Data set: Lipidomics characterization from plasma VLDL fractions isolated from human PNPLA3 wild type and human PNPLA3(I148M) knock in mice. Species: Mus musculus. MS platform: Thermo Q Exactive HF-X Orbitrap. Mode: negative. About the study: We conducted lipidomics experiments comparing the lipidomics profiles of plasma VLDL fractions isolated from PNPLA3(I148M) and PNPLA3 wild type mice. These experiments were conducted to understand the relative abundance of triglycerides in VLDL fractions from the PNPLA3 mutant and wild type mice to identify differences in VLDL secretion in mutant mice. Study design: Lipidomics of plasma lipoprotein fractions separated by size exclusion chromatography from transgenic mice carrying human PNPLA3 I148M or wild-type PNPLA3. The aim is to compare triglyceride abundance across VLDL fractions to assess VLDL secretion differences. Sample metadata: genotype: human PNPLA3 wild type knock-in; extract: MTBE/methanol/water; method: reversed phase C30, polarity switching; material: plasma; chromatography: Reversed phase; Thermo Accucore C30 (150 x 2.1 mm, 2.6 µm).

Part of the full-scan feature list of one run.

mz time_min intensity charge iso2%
466.9450 23.66 1.4e5 - -
367.9072 23.66 1.2e5 - -
202.9288 23.66 1.0e5 - -
494.8527 23.66 9.5e4 - -
216.8627 23.66 7.4e4 - -
313.0467 23.67 1.3e5 - -
484.4464 23.67 1.1e5 - -
427.1567 23.67 1.1e5 - -
457.1674 23.67 1.0e5 - -
255.1096 23.67 9.1e4 - -
221.1545 23.67 9.1e4 - -
249.1192 23.67 8.8e4 - -
568.5398 23.67 7.6e4 - -
458.3923 23.69 1.4e5 - -
538.5297 23.70 1.1e5 - -
331.1130 23.70 1.0e5 - -
469.4269 23.70 9.8e4 - -
267.0105 23.70 9.8e4 - -
838.9470 23.72 7.2e4 - -
314.1092 23.73 1.3e5 - -
588.8359 23.73 1.2e5 - -
524.5139 23.73 1.1e5 - -
747.7620 23.73 1.1e5 - -
444.9735 23.73 1.0e5 - -
798.6075 23.75 1.4e5 - -
371.1687 23.75 1.0e5 - -
247.0941 23.75 1.0e5 - -
341.1588 23.75 8.3e4 - -
201.1131 23.75 8.1e4 - -
753.7230 23.76 1.3e5 - -
308.9162 23.76 8.8e4 - -
744.5988 23.78 1.4e5 - -
344.0910 23.78 1.4e5 - -
399.9602 23.78 1.4e5 - -
793.6303 23.78 1.3e5 - -
230.0416 23.78 1.1e5 - -
253.0891 23.78 9.3e4 - -
852.9649 23.79 1.5e5 - -
269.1402 23.79 1.4e5 - -
278.1111 23.79 1.4e5 - -
